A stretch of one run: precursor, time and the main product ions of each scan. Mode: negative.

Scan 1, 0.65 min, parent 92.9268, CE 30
ProductMz Int.
92.927    100.0

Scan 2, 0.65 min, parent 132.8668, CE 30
ProductMz Int.
71.013    6.2
114.994   1.5
115.003   9.8
124.965   1.8
132.867   100.0

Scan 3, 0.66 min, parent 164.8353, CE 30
ProductMz Int.
61.987    6.7
75.008    1.4
87.008    1.3
121.029   9.6
164.835   100.0

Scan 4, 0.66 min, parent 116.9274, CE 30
ProductMz Int.
73.028    2.2
99.925    15.8
116.927   100.0

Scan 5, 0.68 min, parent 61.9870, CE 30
ProductMz Int.
61.987    100.0

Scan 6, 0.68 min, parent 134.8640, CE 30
ProductMz Int.
52.619    1.3
53.486    1.2
87.286    1.4
134.864   100.0

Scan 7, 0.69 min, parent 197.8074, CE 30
ProductMz Int.
160.841   32.5
162.838   91.2
197.807   100.0

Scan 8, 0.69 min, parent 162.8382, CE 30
ProductMz Int.
61.987    30.6
162.838   100.0

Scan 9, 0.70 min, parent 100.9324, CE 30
ProductMz Int.
73.028    1.2
75.991    0.8
100.932   100.0

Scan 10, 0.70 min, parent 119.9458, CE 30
ProductMz Int.
61.987    100.0

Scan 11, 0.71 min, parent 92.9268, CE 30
ProductMz Int.
59.173    12.4
60.467    13.8
68.115    12.5
69.818    11.3
92.927    100.0

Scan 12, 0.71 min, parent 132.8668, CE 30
ProductMz Int.
71.012    6.3
94.085    1.5
115.003   9.9
132.867   100.0

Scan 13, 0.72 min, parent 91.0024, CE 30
ProductMz Int.
59.429    90.9
81.440    100.0

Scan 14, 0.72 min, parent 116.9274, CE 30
ProductMz Int.
73.028    1.1
99.925    17.7
116.927   100.0

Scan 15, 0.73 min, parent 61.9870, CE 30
ProductMz Int.
61.987    100.0

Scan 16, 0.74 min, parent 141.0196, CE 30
ProductMz Int.
65.013    11.6
114.009   100.0
141.019   72.1

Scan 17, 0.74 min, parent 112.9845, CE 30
ProductMz Int.
61.959    100.0
70.847    76.3
73.674    89.9
74.909    86.4
77.175    96.1

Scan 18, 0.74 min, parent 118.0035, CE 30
ProductMz Int.
58.902    1.8
65.997    3.8
74.023    2.9
100.925   4.0
103.964   2.1
118.004   100.0

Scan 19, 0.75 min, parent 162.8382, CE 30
ProductMz Int.
61.987    32.2
162.838   100.0

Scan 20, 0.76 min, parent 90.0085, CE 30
ProductMz Int.
90.009    100.0

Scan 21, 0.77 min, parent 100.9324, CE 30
ProductMz Int.
73.028    1.9
93.871    0.8
100.932   100.0

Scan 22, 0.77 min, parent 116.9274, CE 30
ProductMz Int.
73.028    1.1
90.009    9.1
99.925    16.9
116.927   100.0

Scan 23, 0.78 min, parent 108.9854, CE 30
ProductMz Int.
81.974    100.0
108.985   14.9

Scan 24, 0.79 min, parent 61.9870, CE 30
ProductMz Int.
61.987    100.0

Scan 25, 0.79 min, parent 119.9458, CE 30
ProductMz Int.
61.987    100.0

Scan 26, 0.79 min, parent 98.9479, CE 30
ProductMz Int.
82.953    4.6
98.948    100.0

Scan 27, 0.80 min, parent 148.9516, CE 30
ProductMz Int.
55.437    1.1
57.935    1.0
79.956    14.7
148.952   100.0

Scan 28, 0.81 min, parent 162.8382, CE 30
ProductMz Int.
61.987    32.2
162.838   100.0

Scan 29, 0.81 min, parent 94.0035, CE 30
ProductMz Int.
62.998    20.4
94.004    100.0

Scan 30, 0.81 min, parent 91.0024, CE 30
ProductMz Int.
54.390    100.0
56.201    86.2
67.215    84.3
68.397    85.0

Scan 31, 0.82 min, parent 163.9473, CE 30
ProductMz Int.
83.990    100.0
163.947   7.2

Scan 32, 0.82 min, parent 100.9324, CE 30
ProductMz Int.
63.033    0.7
73.028    1.0
100.932   100.0

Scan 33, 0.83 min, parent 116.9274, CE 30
ProductMz Int.
73.028    0.9
99.925    18.8
116.927   100.0

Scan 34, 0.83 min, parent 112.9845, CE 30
ProductMz Int.
67.592    24.5
68.994    33.8
85.003    100.0
104.605   25.8

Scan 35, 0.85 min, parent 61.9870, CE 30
ProductMz Int.
61.987    100.0

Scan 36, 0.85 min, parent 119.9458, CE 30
ProductMz Int.
61.987    100.0

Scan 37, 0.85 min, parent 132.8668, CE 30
ProductMz Int.
71.013    5.3
97.891    1.4
115.002   5.4
132.867   100.0

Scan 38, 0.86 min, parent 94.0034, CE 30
ProductMz Int.
51.570    4.0
54.587    3.6
64.005    43.8
94.003    100.0

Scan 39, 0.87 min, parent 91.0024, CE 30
ProductMz Int.
60.776    23.6
74.990    100.0

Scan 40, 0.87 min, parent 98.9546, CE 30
ProductMz Int.
69.088    3.3
98.954    100.0

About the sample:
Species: Arabidopsis thaliana
MS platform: Thermo Q Exactive HF hybrid Orbitrap
Material: plant tissue
Method: HILIC amide, negative mode
Data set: Arabidopsis Nit1 knockout metabolomics
